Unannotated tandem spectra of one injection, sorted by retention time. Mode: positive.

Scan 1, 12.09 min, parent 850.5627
146.982	1
158.964	1
185.019	1
307.975	1
529.292	1
529.645	1
566.325	1
568.134	1
568.303	62
569.172	1
569.308	22
570.306	7
571.282	2
848.541	2
848.691	1
850.560	100

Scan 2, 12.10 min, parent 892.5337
158.967	3
226.948	2
568.303	19
569.310	6
570.304	3
688.609	1
822.497	1
822.545	1
824.308	3
824.365	5
824.544	100
825.381	2
825.551	50
826.337	1
826.548	21
827.540	4
827.577	5
828.549	1
892.524	2

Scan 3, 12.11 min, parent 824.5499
148.007	1
528.310	8
529.317	1
546.321	1
564.349	1
568.128	1
568.307	57
569.306	21
570.212	1
570.303	6
571.296	1
688.630	3
822.525	1
824.546	100

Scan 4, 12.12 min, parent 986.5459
226.954	2
239.052	1
257.038	1
315.080	1
568.173	1
568.258	5
568.303	12
569.313	4
571.300	1
824.547	2
848.482	2
848.549	3
850.199	2
850.272	1
850.332	2
850.435	8
850.564	100
851.427	5
851.565	39
852.218	1
852.344	2
852.568	20
853.578	4
983.714	2

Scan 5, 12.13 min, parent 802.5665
148.005	34
149.012	2
271.214	2
352.148	3
366.157	2
402.328	3
403.303	3
418.200	4
420.233	2
506.345	4
528.173	7
528.316	100
529.156	2
529.316	36
530.311	11
531.337	2
546.325	23
547.335	6
548.272	3
548.340	2
564.330	5
565.333	3
677.534	5
678.544	2
679.551	2
784.552	2
785.557	2
802.563	14

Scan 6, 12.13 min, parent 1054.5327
552.312	3
568.202	3
568.305	4
569.254	3
569.313	7
824.501	6
824.545	6
825.586	3
826.532	4
848.511	3
848.565	3
850.402	9
850.562	100
851.294	3
851.418	5
851.571	55
852.563	13
853.561	4
918.553	4
920.552	4
986.416	3
988.717	4

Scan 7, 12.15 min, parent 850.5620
528.305	1
568.129	1
568.305	53
569.307	17
570.304	4
571.310	1
848.452	1
848.546	3
850.560	100

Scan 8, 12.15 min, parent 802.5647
148.007	44
149.127	1
150.009	2
184.082	4
257.203	2
366.165	2
378.162	1
402.307	2
403.288	2
418.197	3
434.241	1
506.332	3
528.312	100
529.245	5
529.316	35
530.320	9
546.315	23
547.334	9
548.334	3
564.312	4
565.321	3
677.555	8
678.520	2
679.563	2
784.567	3
785.540	2
785.586	1
802.558	16

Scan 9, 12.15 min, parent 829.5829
148.007	34
378.167	2
418.210	2
528.149	2
528.311	100
529.217	2
529.316	30
530.310	10
531.309	3
546.323	14
547.332	5
548.324	3
564.332	4
568.249	2
568.316	5
569.220	2
569.308	16
570.308	12
571.313	5
703.574	4
810.582	2
811.546	2
825.462	5
825.551	31
826.422	3
826.553	21
827.554	12
829.591	7

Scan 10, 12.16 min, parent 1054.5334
336.995	3
568.250	4
568.322	6
570.282	3
822.537	3
824.552	3
825.547	3
848.544	4
850.565	100
850.684	3
851.460	6
851.557	64
852.551	24
853.511	7
853.562	6
918.551	9
986.513	4

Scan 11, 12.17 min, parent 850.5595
566.284	1
568.302	55
569.224	2
569.305	16
570.308	5
571.313	1
848.552	3
850.558	100

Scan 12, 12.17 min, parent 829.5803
148.006	44
378.177	2
406.203	2
528.308	100
529.214	3
529.314	35
530.223	2
530.312	10
531.306	3
546.207	2
546.321	20
547.328	10
548.283	2
548.334	2
564.331	5
565.326	3
568.303	6
569.306	11
570.304	6
571.312	2
703.566	4
704.565	2
810.564	3
811.581	2
825.549	18
826.548	16
827.551	6
829.588	11

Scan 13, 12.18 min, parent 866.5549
184.080	6
568.318	8
584.243	8
584.313	23
586.259	6
785.297	5
864.562	7
866.557	100

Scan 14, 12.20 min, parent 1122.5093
174.029	3
500.949	3
568.263	3
824.549	7
825.566	3
848.503	9
849.533	4
850.346	9
850.559	100
851.403	4
851.559	58
852.460	3
852.550	22
853.484	7
853.546	6
918.532	9
919.585	4
986.452	4
986.528	4
987.541	4

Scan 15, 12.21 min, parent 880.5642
158.969	5
200.956	9
226.956	13
294.939	3
336.910	4
336.950	3
359.072	3
404.926	4
430.908	4
528.283	4
566.899	3
568.297	6
584.295	9
594.323	3
677.383	3
810.477	5
810.532	7
811.533	4
812.540	3
815.372	3
824.537	3
825.541	4
850.570	6
851.526	3
852.565	3
878.478	3
878.522	4
880.571	100

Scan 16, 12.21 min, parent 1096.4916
184.047	3
226.952	15
430.893	6
563.535	3
568.318	3
702.852	3
822.513	3
823.531	3
824.338	3
824.447	22
824.548	100
825.547	62
826.435	3
826.548	17
827.549	3
850.343	3
850.523	5
850.568	5
851.565	6
852.577	4
892.519	3
892.556	4
893.541	6
894.542	3
960.473	3
960.537	4
1030.436	3
1055.493	3

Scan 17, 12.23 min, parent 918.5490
158.963	1
226.922	1
226.956	4
294.934	1
430.913	2
568.301	21
569.300	4
570.265	1
570.317	1
848.553	3
849.567	2
850.262	2
850.562	100
851.325	2
851.397	3
851.559	52
852.160	1
852.556	22
853.568	5
854.558	1
918.552	1

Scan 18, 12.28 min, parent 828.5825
148.006	43
184.074	5
200.952	3
226.953	3
418.196	2
420.211	2
528.185	3
528.311	100
529.312	29
530.312	11
546.323	17
547.324	5
548.317	3
564.335	5
565.341	3
568.225	2
568.304	13
569.204	2
569.303	12
570.303	4
703.559	5
704.555	3
810.575	3
824.551	13
825.416	2
825.553	15
826.555	11
828.575	14

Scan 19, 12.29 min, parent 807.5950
126.025	5
148.008	10
159.121	5
163.149	5
184.075	30
189.169	4
203.179	6
215.180	6
217.166	4
226.953	5
227.184	4
243.210	8
250.109	4
255.221	4
257.227	5
316.153	5
344.189	6
370.207	7
381.314	21
382.314	10
424.256	7
506.330	100
507.333	26
508.321	7
509.321	4
528.314	9
529.322	13
530.310	7

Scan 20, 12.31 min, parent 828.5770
148.007	39
184.074	9
226.955	3
380.173	2
403.294	2
418.207	2
528.180	3
528.309	100
529.210	2
529.315	37
530.314	8
531.281	2
546.320	18
547.318	5
564.329	5
565.326	2
568.297	9
569.307	7
570.314	3
703.499	2
703.564	5
704.561	3
810.561	2
811.578	2
824.543	10
825.558	10
826.549	7
828.587	12

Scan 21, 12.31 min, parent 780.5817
107.087	8
126.021	21
145.107	9
158.963	11
161.133	13
175.149	10
184.073	37
185.133	9
200.953	9
201.168	14
215.180	26
217.198	10
226.953	19
229.196	8
250.112	18
257.224	11
316.156	8
344.177	8
356.191	13
370.201	12
381.316	41
382.274	10
382.319	10
384.211	11
505.317	8
506.326	100
507.335	45
508.344	15

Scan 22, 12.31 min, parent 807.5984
126.018	7
145.105	6
146.981	5
148.009	6
149.122	6
159.121	6
161.126	5
173.138	6
184.072	32
201.162	12
215.178	14
229.201	8
250.108	9
257.233	6
264.124	5
304.157	5
316.153	6
330.174	7
344.189	6
381.313	24
382.312	10
396.227	10
410.238	7
506.249	13
506.327	100
507.333	40
508.333	10
529.305	9

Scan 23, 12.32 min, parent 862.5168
184.074	13
226.941	6
409.240	5
546.306	4
558.258	4
560.245	97
561.182	7
561.249	29
562.151	5
562.250	70
563.106	5
563.250	28
564.248	25
565.254	7
576.238	4
578.117	4
578.264	31
579.195	7
579.267	15
580.089	6
580.152	9
580.260	100
581.257	32
582.255	34
583.214	7
583.258	10
584.254	13
598.291	7

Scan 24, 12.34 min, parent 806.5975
126.025	8
146.983	4
147.116	6
148.006	9
149.139	5
163.152	5
175.152	6
184.073	24
189.165	5
201.155	5
215.178	9
229.194	11
243.211	7
250.077	4
250.119	6
257.230	7
271.208	7
344.184	5
356.188	4
370.203	6
381.316	22
382.318	9
506.327	100
507.325	26
508.325	8
528.312	17
529.321	17
530.318	6

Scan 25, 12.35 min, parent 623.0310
204.978	6
267.933	6
287.950	10
289.945	12
290.010	7
290.902	8
290.931	8
291.941	8
311.937	6
329.952	7
331.949	21
349.961	6
351.962	12
353.956	8
393.967	23
411.969	8
413.977	23
414.973	7
415.966	17
455.978	21
457.979	9
475.990	21
477.985	52
478.999	6
540.004	100
541.017	14
558.012	42
623.030	98

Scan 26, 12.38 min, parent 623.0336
125.990	6
204.972	5
269.936	7
289.946	10
291.940	8
329.940	6
331.955	17
333.946	6
351.962	6
353.953	7
373.946	5
373.970	6
391.963	7
393.963	23
394.967	5
411.982	9
413.980	18
415.974	18
455.988	17
457.974	6
475.993	27
477.987	47
478.997	5
540.007	100
541.016	18
558.023	41
559.014	6
623.033	93

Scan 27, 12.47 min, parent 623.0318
125.994	4
204.975	6
269.939	6
287.943	4
289.944	9
329.952	6
331.952	12
332.943	4
351.957	8
353.957	6
354.943	4
373.955	4
393.970	22
395.961	5
413.975	17
414.963	4
415.972	15
455.990	22
457.979	8
475.991	27
477.988	48
478.989	4
539.882	4
540.004	99
541.008	14
558.016	32
559.018	4
623.032	100

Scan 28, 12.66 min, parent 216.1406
131.007	4
150.945	5
154.062	5
156.077	6
167.075	5
167.958	5
168.085	40
169.083	5
169.951	5
170.100	7
180.926	4
182.089	5
182.105	7
183.110	7
187.129	5
194.974	4
197.014	4
198.078	4
198.129	100
199.132	20

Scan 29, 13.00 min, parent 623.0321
247.938	4
287.950	5
288.935	4
289.945	9
291.936	4
292.925	4
309.951	4
311.953	5
331.955	13
333.950	4
349.959	4
351.961	10
353.958	8
373.958	4
393.970	27
395.965	4
413.977	14
415.974	13
455.987	24
457.983	9
475.992	24
477.991	35
478.981	5
540.005	94
541.009	14
558.017	36
559.020	5
623.032	100

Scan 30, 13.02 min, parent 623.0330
125.992	4
287.947	5
289.944	6
290.929	6
291.937	5
292.924	4
329.953	4
331.954	13
351.956	9
353.957	5
371.971	4
373.964	4
391.975	4
393.970	22
395.968	3
413.976	16
415.968	10
455.988	18
457.981	7
475.992	23
477.991	36
478.980	5
494.007	3
540.004	100
541.012	11
558.017	30
559.018	5
623.030	77

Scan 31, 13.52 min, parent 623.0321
245.937	4
269.937	4
287.946	5
289.947	6
290.930	5
291.938	5
311.948	4
329.957	6
331.954	17
349.961	5
351.962	8
353.955	5
373.957	4
393.969	25
395.967	4
413.975	15
415.971	16
455.986	18
457.987	7
475.922	4
475.991	20
477.988	41
478.993	5
539.876	4
540.006	100
541.005	12
558.018	35
623.030	91

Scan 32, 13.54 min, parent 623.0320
125.994	4
204.976	4
269.935	5
287.946	5
289.942	6
290.927	6
291.942	6
311.950	5
329.955	4
331.954	13
333.946	5
351.961	10
353.959	4
391.967	4
393.970	29
395.958	4
411.981	5
413.973	15
415.975	14
455.983	20
457.973	5
475.993	20
477.989	40
478.990	4
540.006	100
541.010	10
558.019	32
623.032	97

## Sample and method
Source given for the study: animalia
Acquired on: maXis
Preparation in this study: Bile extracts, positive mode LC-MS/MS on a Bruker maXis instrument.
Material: bile
Method: positive mode LC-MS/MS, maXis
Project: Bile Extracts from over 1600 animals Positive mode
